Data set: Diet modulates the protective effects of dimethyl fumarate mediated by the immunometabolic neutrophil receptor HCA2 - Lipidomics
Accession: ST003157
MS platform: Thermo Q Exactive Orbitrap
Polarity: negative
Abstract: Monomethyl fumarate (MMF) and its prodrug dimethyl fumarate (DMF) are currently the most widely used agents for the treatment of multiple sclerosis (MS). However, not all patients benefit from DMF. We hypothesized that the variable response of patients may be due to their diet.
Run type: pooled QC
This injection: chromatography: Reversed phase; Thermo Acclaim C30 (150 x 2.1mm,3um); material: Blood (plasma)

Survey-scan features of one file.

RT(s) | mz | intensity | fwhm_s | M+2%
576 | 842.547 | 2.3e5 | 16 | -
576 | 2531.678 | 2.0e5 | 16 | -
576 | 2636.648 | 2.0e5 | 19 | -
576 | 2569.684 | 1.9e5 | 13 | -
576 | 2516.707 | 1.9e5 | 13 | -
576 | 1779.085 | 1.6e5 | 25 | -
576 | 2621.641 | 1.6e5 | 19 | -
576 | 2528.710 | 1.4e5 | 13 | -
576 | 2588.669 | 1.3e5 | 16 | -
576 | 1910.106 | 1.2e5 | 25 | -
576 | 869.567 | 1.2e5 | 19 | -
576 | 2624.667 | 1.0e5 | 22 | -
579 | 1829.104 | 3.9e5 | 19 | 84
579 | 1704.142 | 3.8e5 | 19 | -
579 | 2555.674 | 3.4e5 | 16 | -
579 | 2646.633 | 3.3e5 | 13 | 52
579 | 2545.678 | 3.2e5 | 13 | -
579 | 911.566 | 3.1e5 | 11 | -
579 | 2601.653 | 3.0e5 | 13 | -
579 | 2476.697 | 3.0e5 | 13 | -
579 | 967.554 | 2.9e5 | 21 | -
579 | 2421.723 | 2.8e5 | 13 | -
579 | 2503.697 | 2.7e5 | 13 | -
579 | 730.541 | 2.5e5 | 19 | -
579 | 1930.061 | 2.4e5 | 16 | 91
579 | 2520.665 | 2.1e5 | 13 | -
579 | 2612.663 | 1.9e5 | 16 | -
579 | 2660.650 | 1.8e5 | 19 | -
579 | 1897.086 | 1.8e5 | 19 | 109
579 | 2680.636 | 1.7e5 | 13 | -
579 | 1015.508 | 1.7e5 | 13 | -
579 | 2628.664 | 1.6e5 | 13 | -
579 | 2626.667 | 1.4e5 | 16 | -
579 | 2657.633 | 1.3e5 | 28 | -
579 | 1844.127 | 1.3e5 | 19 | -
579 | 2701.629 | 1.1e5 | 29 | -
579 | 2600.655 | 1.1e5 | 28 | -
579 | 2737.616 | 9.9e4 | 25 | -
583 | 1719.147 | 3.8e5 | 13 | 78
583 | 814.501 | 2.9e5 | 13 | -
583 | 1873.088 | 2.4e5 | 31 | 82
583 | 1730.153 | 2.2e5 | 22 | 62
583 | 1787.143 | 2.0e5 | 25 | -
583 | 819.582 | 2.0e5 | 16 | -
583 | 808.513 | 2.0e5 | 13 | -
583 | 970.528 | 2.0e5 | 13 | -
583 | 2714.625 | 1.6e5 | 13 | -
583 | 1856.129 | 1.6e5 | 19 | -
583 | 2750.615 | 1.4e5 | 28 | -
583 | 1035.542 | 1.4e5 | 19 | -
583 | 1966.077 | 1.2e5 | 19 | -
583 | 1841.113 | 1.2e5 | 28 | -
583 | 1999.052 | 1.1e5 | 19 | -
583 | 858.548 | 9.7e4 | 16 | -
583 | 1847.075 | 9.3e4 | 19 | -
586 | 1157.499 | 3.7e5 | 16 | -
586 | 1056.541 | 3.6e5 | 31 | -
586 | 750.547 | 3.0e5 | 16 | -
586 | 1225.489 | 1.9e5 | 19 | -
586 | 1798.143 | 1.9e5 | 25 | -
586 | 1941.077 | 1.4e5 | 12 | -
586 | 879.562 | 1.0e5 | 12 | -
586 | 2010.065 | 9.3e4 | 15 | -
589 | 1014.569 | 3.0e5 | 15 | -
589 | 1082.560 | 1.7e5 | 15 | -
589 | 736.552 | 1.6e5 | 15 | -
589 | 782.535 | 1.3e5 | 12 | -
589 | 1818.121 | 1.1e5 | 12 | -
589 | 1683.150 | 1.1e5 | 12 | -
589 | 1069.559 | 1.0e5 | 20 | -
589 | 1917.069 | 8.4e4 | 12 | -
589 | 1786.151 | 7.6e4 | 12 | -
589 | 1150.549 | 7.5e4 | 12 | -
592 | 919.619 | 3.9e5 | 15 | 15
592 | 780.557 | 3.9e5 | 15 | -
592 | 791.609 | 3.0e5 | 12 | -
592 | 1646.118 | 1.9e5 | 54 | -
592 | 1781.099 | 1.3e5 | 12 | -
592 | 919.514 | 1.2e5 | 12 | -
592 | 1849.087 | 1.2e5 | 12 | -
592 | 1055.594 | 1.2e5 | 12 | -
592 | 1884.095 | 9.9e4 | 9 | -
592 | 1760.136 | 7.4e4 | 14 | -
592 | 947.540 | 5.7e4 | 14 | -
595 | 1133.503 | 3.1e5 | 12 | -
595 | 976.554 | 3.0e5 | 17 | -
595 | 987.607 | 2.0e5 | 12 | -
595 | 1044.543 | 2.0e5 | 14 | -
595 | 1201.491 | 1.8e5 | 14 | -
595 | 1112.531 | 1.3e5 | 14 | -
595 | 1180.521 | 7.0e4 | 11 | -
598 | 777.542 | 3.8e5 | 14 | -
598 | 1006.524 | 1.7e5 | 28 | -
598 | 913.517 | 1.3e5 | 11 | -
598 | 708.549 | 1.3e5 | 11 | -
598 | 1074.513 | 1.2e5 | 32 | -
598 | 1194.533 | 1.2e5 | 38 | -
598 | 1262.520 | 8.4e4 | 26 | -
598 | 981.501 | 6.6e4 | 11 | -
601 | 848.548 | 3.8e5 | 14 | -
